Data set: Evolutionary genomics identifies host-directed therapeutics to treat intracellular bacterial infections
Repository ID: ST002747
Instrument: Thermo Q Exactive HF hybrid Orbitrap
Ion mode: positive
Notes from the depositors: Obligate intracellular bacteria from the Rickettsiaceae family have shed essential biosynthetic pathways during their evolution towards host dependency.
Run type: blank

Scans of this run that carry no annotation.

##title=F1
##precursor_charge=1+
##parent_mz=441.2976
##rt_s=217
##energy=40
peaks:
(127.162 16)
(301.803 25)
(419.257 21)
(441.294 100)
END

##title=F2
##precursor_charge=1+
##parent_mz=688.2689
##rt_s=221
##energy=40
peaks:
(126.975 28)
(206.800 26)
(301.798 46)
(351.805 27)
(426.192 35)
(688.271 100)
END

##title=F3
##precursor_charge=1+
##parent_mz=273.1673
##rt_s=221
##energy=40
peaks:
(68.937 6)
(102.129 9)
(218.864 8)
(227.927 5)
(273.167 100)
END

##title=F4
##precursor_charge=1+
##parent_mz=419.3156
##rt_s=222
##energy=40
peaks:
(57.071 65)
(71.087 100)
(85.102 56)
(149.024 71)
(301.796 39)
(333.998 28)
END

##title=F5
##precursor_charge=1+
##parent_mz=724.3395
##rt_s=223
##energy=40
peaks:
(59.061 100)
(88.113 4)
(102.128 6)
(227.797 4)
END

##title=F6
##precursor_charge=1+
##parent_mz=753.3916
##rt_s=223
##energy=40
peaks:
(87.092 4)
(88.113 100)
(181.006 5)
(299.977 6)
(301.794 9)
END

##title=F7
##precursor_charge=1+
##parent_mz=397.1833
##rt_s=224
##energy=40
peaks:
(104.024 11)
(156.957 10)
(301.797 26)
(397.183 100)
END

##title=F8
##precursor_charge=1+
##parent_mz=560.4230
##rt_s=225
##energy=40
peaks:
(83.982 7)
(102.128 100)
(140.813 7)
(260.020 8)
(301.786 8)
(325.890 8)
(465.270 8)
END

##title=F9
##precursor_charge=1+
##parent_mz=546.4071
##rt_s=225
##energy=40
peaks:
(75.106 5)
(85.083 4)
(88.113 100)
(112.066 4)
(126.827 4)
(132.138 4)
(160.852 5)
(232.824 4)
(251.238 4)
(301.801 8)
END

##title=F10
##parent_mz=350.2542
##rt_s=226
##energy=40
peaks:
(51.060 12)
(105.074 79)
(107.053 13)
(113.061 22)
(125.868 10)
(133.105 72)
(143.089 12)
(171.120 100)
(218.158 24)
(301.790 22)
(350.254 40)
END

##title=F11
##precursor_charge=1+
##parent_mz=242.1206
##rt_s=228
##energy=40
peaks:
(106.066 65)
(169.905 6)
(182.063 9)
(242.121 100)
END

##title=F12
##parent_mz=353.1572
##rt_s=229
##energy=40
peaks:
(65.975 5)
(80.949 7)
(90.977 6)
(301.782 10)
(353.157 100)
END

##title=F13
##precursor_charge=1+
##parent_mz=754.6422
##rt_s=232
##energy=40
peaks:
(60.082 8)
(86.097 29)
(88.113 4)
(125.000 19)
(184.074 100)
(301.807 7)
END

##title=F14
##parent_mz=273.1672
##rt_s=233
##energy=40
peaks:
(53.063 5)
(90.978 7)
(102.129 7)
(228.919 5)
(273.168 100)
END

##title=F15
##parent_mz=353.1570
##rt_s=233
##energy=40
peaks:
(51.061 4)
(80.949 7)
(86.022 4)
(90.977 4)
(129.068 4)
(171.150 6)
(216.096 5)
(290.818 4)
(301.801 9)
(353.157 100)
END

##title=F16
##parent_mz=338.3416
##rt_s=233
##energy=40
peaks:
(55.055 31)
(57.071 45)
(59.050 34)
(67.055 34)
(69.071 47)
(71.087 31)
(81.071 22)
(83.086 41)
(85.951 21)
(97.102 58)
(101.061 30)
(301.774 44)
(301.811 41)
(338.340 100)
END

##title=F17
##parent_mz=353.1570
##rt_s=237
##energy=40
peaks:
(98.041 5)
(117.118 5)
(208.155 6)
(248.244 6)
(254.279 6)
(274.290 5)
(305.349 6)
(353.158 100)
END

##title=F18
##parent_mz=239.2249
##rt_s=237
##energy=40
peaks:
(239.088 79)
(261.700 72)
(273.768 75)
(293.818 100)
(301.809 76)
(891.459 90)
(1176.613 77)
(1295.790 84)
(1631.613 88)
END

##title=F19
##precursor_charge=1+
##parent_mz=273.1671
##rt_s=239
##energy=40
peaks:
(75.833 5)
(102.129 5)
(114.770 5)
(232.925 7)
(273.167 100)
END

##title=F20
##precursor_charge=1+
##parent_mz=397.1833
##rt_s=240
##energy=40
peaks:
(203.891 8)
(233.854 8)
(301.788 14)
(397.183 100)
END

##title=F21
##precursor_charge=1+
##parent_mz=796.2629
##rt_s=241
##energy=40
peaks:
(102.129 44)
(227.200 93)
(301.785 99)
(301.823 38)
(613.510 34)
(656.202 41)
(786.380 37)
(796.263 100)
END

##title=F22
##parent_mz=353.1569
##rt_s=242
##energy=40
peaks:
(80.949 5)
(109.103 4)
(110.962 4)
(294.315 4)
(301.773 8)
(301.810 8)
(353.157 100)
END

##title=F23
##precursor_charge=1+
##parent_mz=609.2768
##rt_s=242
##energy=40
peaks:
(52.005 8)
(53.001 8)
(57.071 14)
(58.066 27)
(77.038 11)
(109.102 11)
(301.785 12)
(371.048 100)
(505.572 10)
END

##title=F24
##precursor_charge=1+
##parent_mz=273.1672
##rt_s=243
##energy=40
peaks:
(94.440 6)
(102.128 7)
(153.238 6)
(273.167 100)
END

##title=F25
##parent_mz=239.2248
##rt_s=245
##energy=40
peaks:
(301.800 100)
(482.778 90)
(510.650 64)
(620.883 67)
(1640.340 83)
(2164.069 82)
END

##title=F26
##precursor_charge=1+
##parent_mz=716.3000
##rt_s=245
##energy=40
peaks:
(222.017 20)
(222.081 19)
(289.118 21)
(301.773 37)
(301.810 39)
(504.159 23)
(716.307 100)
END

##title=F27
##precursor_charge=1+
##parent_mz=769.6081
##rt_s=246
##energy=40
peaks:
(60.082 6)
(86.097 30)
(98.985 3)
(102.128 2)
(104.108 4)
(125.000 19)
(184.074 100)
(301.796 7)
(769.611 3)
END

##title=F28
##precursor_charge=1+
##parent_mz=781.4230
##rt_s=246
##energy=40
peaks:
(88.113 100)
(165.042 5)
(174.879 4)
(280.218 5)
(301.781 5)
(411.724 5)
(757.992 5)
END

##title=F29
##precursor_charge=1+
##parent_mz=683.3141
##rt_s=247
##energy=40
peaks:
(55.055 30)
(67.055 74)
(69.071 55)
(75.885 32)
(81.071 75)
(83.086 50)
(95.086 95)
(109.102 59)
(149.075 26)
(203.179 30)
(254.783 26)
(273.257 37)
(291.268 100)
(301.798 45)
END

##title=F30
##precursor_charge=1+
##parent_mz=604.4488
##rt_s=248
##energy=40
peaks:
(58.892 6)
(88.113 100)
(215.222 8)
(280.178 7)
(282.310 7)
(301.793 27)
END

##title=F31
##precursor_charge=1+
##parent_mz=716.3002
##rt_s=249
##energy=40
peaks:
(51.956 9)
(61.055 9)
(89.061 12)
(133.086 13)
(230.885 11)
(260.190 9)
(301.803 17)
(305.747 10)
(310.210 11)
(358.138 11)
(513.269 11)
(716.301 100)
END

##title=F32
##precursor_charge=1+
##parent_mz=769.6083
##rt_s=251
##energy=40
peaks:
(60.082 4)
(71.074 4)
(85.943 4)
(86.097 31)
(96.912 3)
(98.985 4)
(101.014 3)
(102.128 4)
(104.107 3)
(125.000 17)
(184.074 100)
(301.790 6)
END

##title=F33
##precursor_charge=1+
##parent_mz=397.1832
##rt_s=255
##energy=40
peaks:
(69.401 8)
(71.466 7)
(77.161 6)
(79.990 7)
(86.415 7)
(88.340 7)
(102.365 7)
(111.262 7)
(157.718 8)
(397.183 100)
END

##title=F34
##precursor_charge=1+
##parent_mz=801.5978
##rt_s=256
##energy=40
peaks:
(58.066 5)
(59.074 5)
(60.082 5)
(84.117 2)
(86.097 28)
(98.985 3)
(125.000 18)
(184.074 100)
(222.090 4)
(301.809 4)
(354.132 2)
(422.467 2)
(536.336 2)
END

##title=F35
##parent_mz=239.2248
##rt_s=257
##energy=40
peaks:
(301.803 100)
(741.445 84)
(928.916 74)
(2334.343 93)
END

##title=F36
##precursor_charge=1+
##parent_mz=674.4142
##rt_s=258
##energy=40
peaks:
(56.886 3)
(88.113 100)
(116.893 4)
(305.461 4)
END

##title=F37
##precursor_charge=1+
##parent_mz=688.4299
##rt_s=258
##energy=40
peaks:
(60.082 9)
(102.128 100)
(294.271 3)
(301.785 5)
END

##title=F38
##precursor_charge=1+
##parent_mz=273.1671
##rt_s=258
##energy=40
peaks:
(50.018 5)
(77.027 5)
(80.077 6)
(90.978 7)
(251.790 6)
(273.167 100)
END

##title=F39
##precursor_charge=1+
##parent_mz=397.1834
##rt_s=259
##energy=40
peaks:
(70.988 7)
(73.091 6)
(107.967 9)
(149.143 6)
(397.183 100)
END

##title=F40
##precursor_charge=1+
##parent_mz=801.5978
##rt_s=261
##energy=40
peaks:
(59.074 5)
(77.953 4)
(86.097 25)
(125.000 12)
(184.074 100)
(222.087 6)
(301.783 8)
(564.503 5)
(678.147 5)
(782.253 5)
END

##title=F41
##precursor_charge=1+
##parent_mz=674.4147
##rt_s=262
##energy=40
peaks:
(50.272 3)
(60.306 3)
(60.485 4)
(74.500 3)
(77.339 4)
(88.113 100)
(154.214 4)
(301.794 6)
(413.128 4)
END

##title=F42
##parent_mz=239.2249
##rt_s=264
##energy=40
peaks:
(232.775 100)
END

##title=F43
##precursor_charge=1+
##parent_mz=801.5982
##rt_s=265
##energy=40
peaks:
(58.066 3)
(59.074 4)
(60.082 5)
(71.074 2)
(86.097 29)
(98.985 2)
(125.000 18)
(184.074 100)
(222.089 4)
(301.794 2)
(354.131 2)
END

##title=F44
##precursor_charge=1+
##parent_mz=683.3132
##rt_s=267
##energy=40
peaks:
(67.055 31)
(69.071 76)
(79.031 28)
(81.071 64)
(86.023 34)
(97.102 47)
(109.102 30)
(309.279 100)
END

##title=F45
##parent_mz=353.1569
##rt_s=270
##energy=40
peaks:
(80.949 6)
(81.003 4)
(301.783 7)
(353.157 100)
END

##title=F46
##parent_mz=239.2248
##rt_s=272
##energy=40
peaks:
(301.787 100)
(303.423 95)
(510.048 93)
(655.660 100)
(1463.175 100)
END

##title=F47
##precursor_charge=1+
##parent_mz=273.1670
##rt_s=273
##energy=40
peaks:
(56.504 6)
(65.220 5)
(72.815 6)
(145.789 6)
(164.280 6)
(192.472 6)
(199.035 6)
(214.725 6)
(273.168 100)
END

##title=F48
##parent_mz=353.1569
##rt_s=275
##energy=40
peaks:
(80.949 6)
(98.878 3)
(154.123 6)
(156.910 3)
(184.853 4)
(301.785 15)
(353.157 100)
END

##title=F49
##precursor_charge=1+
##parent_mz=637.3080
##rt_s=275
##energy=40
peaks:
(57.071 9)
(58.066 11)
(348.209 7)
(367.368 6)
(371.047 100)
(411.135 6)
(469.424 7)
(637.310 9)
END

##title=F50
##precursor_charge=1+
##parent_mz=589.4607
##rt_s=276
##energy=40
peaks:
(55.015 4)
(59.061 100)
(72.918 5)
(93.956 4)
(277.213 5)
(301.780 8)
(368.816 7)
(374.351 5)
(496.725 7)
END

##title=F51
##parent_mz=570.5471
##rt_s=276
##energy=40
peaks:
(55.055 15)
(57.071 32)
(67.055 34)
(69.071 17)
(81.071 26)
(89.061 34)
(95.086 24)
(133.086 21)
(279.876 12)
(301.770 25)
(301.812 32)
(354.177 12)
(371.228 25)
(570.547 100)
END

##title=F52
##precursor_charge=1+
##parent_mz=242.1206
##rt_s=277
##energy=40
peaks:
(106.066 70)
(109.117 5)
(110.097 5)
(224.760 6)
(242.121 100)
END

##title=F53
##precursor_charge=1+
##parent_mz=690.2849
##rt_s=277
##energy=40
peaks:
(205.225 47)
(301.789 53)
(496.712 50)
(690.286 100)
END

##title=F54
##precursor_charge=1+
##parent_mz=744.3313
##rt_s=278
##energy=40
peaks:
(85.992 10)
(224.127 13)
(301.811 18)
(600.303 12)
(744.331 100)
END

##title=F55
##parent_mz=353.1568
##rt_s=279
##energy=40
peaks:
(154.123 4)
(188.112 4)
(219.137 4)
(265.222 4)
(301.807 6)
(353.157 100)
END

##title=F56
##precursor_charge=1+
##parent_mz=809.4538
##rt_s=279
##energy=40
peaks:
(88.113 100)
(301.787 13)
(331.949 6)
(552.729 7)
END

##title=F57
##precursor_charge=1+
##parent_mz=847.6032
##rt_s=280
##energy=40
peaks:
(81.071 22)
(137.064 18)
(139.085 20)
(301.803 29)
(570.547 100)
END

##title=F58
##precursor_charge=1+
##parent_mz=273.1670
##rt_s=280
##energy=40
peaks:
(95.056 8)
(102.128 8)
(112.131 9)
(273.168 100)
END

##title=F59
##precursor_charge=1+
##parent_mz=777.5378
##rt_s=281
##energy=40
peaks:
(67.055 6)
(68.907 5)
(69.071 5)
(69.988 4)
(71.087 6)
(75.091 5)
(81.071 4)
(89.061 5)
(110.022 6)
(120.967 25)
(207.998 100)
(301.793 6)
(570.546 9)
(722.483 5)
END

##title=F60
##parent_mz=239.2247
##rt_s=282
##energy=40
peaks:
(218.320 100)
END

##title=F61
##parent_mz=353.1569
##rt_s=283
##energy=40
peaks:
(80.949 4)
(154.123 3)
(301.783 6)
(353.157 100)
END

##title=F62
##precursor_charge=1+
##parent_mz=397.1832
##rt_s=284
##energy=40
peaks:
(86.083 6)
(107.968 6)
(281.758 8)
(301.797 12)
(397.183 100)
END

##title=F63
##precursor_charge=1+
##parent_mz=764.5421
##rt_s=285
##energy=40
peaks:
(57.071 8)
(67.055 4)
(69.071 3)
(81.071 3)
(88.113 5)
(95.086 4)
(102.128 21)
(176.993 3)
(194.983 4)
(195.003 100)
(301.797 4)
(570.549 8)
(592.528 3)
(764.539 7)
END

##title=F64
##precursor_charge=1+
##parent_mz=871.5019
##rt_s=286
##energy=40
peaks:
(103.122 5)
(124.938 13)
(129.002 5)
(176.991 9)
(181.225 6)
(198.975 100)
(287.195 6)
(301.794 9)
(465.708 6)
(521.436 5)
(786.374 8)
(786.522 49)
(817.692 6)
(831.366 6)
END

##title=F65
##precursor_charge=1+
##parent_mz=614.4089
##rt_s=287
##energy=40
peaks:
(50.077 19)
(62.901 17)
(63.888 17)
(87.946 17)
(89.061 58)
(133.086 35)
(234.279 19)
(301.774 55)
(326.106 32)
(614.410 100)
END

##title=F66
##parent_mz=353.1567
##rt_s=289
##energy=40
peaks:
(66.935 6)
(154.123 9)
(201.832 7)
(301.802 14)
(353.157 100)
END

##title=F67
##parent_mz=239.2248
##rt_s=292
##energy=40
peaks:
(257.837 64)
(301.790 100)
(349.640 68)
(394.167 67)
(507.336 63)
(727.329 76)
END

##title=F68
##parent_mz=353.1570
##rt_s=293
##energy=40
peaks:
(80.949 5)
(115.964 4)
(128.106 4)
(133.988 4)
(154.123 8)
(287.033 4)
(301.790 8)
(351.404 4)
(353.157 100)
END

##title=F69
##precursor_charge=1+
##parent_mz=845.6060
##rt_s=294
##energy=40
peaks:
(71.074 23)
(74.886 14)
(86.097 95)
(146.982 32)
(161.908 14)
(301.798 17)
(577.567 36)
(701.555 52)
(760.632 100)
END

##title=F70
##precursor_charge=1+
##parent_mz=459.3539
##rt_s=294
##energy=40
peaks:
(58.907 3)
(59.061 100)
(102.128 4)
(301.789 6)
END

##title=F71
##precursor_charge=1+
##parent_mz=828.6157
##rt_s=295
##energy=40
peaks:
(71.074 27)
(86.097 100)
(92.872 15)
(146.982 51)
(301.785 77)
(577.563 25)
(701.557 83)
(748.090 17)
(753.969 19)
(760.631 80)
(806.086 20)
END

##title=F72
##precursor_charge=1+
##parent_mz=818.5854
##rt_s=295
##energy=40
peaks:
(71.074 18)
(86.097 100)
(146.982 69)
(301.803 18)
(577.565 28)
(701.554 48)
(760.632 83)
END

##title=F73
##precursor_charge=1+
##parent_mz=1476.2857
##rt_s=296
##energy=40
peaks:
(104.107 3)
(125.000 17)
(184.073 100)
(301.802 2)
(738.648 13)
(1476.303 3)
END

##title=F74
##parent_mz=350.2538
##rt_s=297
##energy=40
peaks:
(50.070 10)
(105.074 68)
(113.060 16)
(114.064 13)
(115.094 21)
(133.105 58)
(143.089 12)
(151.097 12)
(171.120 100)
(218.155 16)
(262.296 11)
(301.791 59)
(303.282 11)
(350.254 33)
END

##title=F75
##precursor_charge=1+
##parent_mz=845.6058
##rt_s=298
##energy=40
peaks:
(65.078 14)
(71.074 16)
(86.097 81)
(146.982 55)
(223.800 14)
(301.794 23)
(440.109 18)
(472.757 14)
(577.562 21)
(701.557 50)
(760.629 100)
END

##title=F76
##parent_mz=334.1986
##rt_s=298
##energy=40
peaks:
(57.041 7)
(101.108 7)
(155.132 7)
(178.784 8)
(301.784 10)
(334.199 100)
END

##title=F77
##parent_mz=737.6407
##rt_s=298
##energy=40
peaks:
(60.082 5)
(71.074 3)
(86.097 23)
(98.985 2)
(104.108 2)
(125.000 16)
(184.074 100)
END

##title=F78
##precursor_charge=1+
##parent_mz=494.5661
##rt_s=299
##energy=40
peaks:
(88.113 6)
(154.123 8)
(199.088 5)
(301.798 9)
(358.419 5)
(386.243 5)
(494.567 100)
END

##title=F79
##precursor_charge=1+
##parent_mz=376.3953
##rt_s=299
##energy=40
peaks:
(60.979 29)
(131.142 28)
(161.134 36)
(301.800 100)
(376.396 91)
END

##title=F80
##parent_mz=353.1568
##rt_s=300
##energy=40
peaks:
(86.106 5)
(154.123 5)
(338.292 5)
(353.157 100)
END

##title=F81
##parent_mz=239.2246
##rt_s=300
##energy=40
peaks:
(301.801 100)
(305.332 64)
(1962.108 62)
END

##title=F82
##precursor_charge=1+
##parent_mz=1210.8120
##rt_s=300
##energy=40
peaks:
(107.050 4)
(161.096 5)
(163.112 8)
(175.111 3)
(188.083 11)
(203.107 22)
(203.142 2)
(217.160 2)
(219.175 9)
(259.169 100)
(415.176 3)
END

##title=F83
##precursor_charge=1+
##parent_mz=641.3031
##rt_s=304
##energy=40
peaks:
(58.939 57)
(63.036 66)
(288.975 67)
(301.801 100)
(310.355 66)
(312.041 84)
END

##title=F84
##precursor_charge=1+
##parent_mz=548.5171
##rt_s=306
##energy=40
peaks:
(64.978 11)
(70.917 11)
(102.128 100)
(106.975 12)
(149.897 12)
(176.022 12)
(201.176 12)
(247.854 13)
(284.753 14)
(301.807 18)
(395.692 12)
(463.430 12)
END

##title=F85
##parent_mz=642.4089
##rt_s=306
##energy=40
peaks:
(57.071 87)
(119.845 25)
(301.800 44)
(345.069 75)
(401.132 100)
(457.195 63)
(513.258 68)
(569.318 56)
(625.381 35)
END

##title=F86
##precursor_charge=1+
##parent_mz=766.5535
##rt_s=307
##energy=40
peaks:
(88.113 100)
(102.128 2)
(301.782 5)
(458.712 2)
(641.177 2)
END

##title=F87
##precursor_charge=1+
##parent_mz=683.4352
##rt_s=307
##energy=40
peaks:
(59.061 100)
(137.852 3)
(301.802 6)
(312.204 4)
(496.591 3)
(546.386 4)
(580.905 4)
END

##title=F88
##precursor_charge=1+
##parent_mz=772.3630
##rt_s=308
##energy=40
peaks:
(98.999 20)
(129.898 19)
(238.924 20)
(301.785 72)
(772.363 100)
END

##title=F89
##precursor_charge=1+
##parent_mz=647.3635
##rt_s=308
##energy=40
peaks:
(69.088 13)
(202.933 12)
(301.782 25)
(472.901 15)
(647.365 100)
END

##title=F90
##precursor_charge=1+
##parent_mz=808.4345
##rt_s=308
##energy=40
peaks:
(59.061 100)
(66.937 3)
(86.097 3)
(105.933 3)
(184.074 13)
(243.293 3)
(301.780 4)
(337.057 3)
(361.811 4)
(485.189 3)
(547.938 3)
(605.110 3)
(691.600 4)
END

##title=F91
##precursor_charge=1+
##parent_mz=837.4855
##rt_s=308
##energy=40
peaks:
(71.086 4)
(88.113 100)
(301.777 4)
(301.809 4)
(383.343 3)
(703.136 3)
END
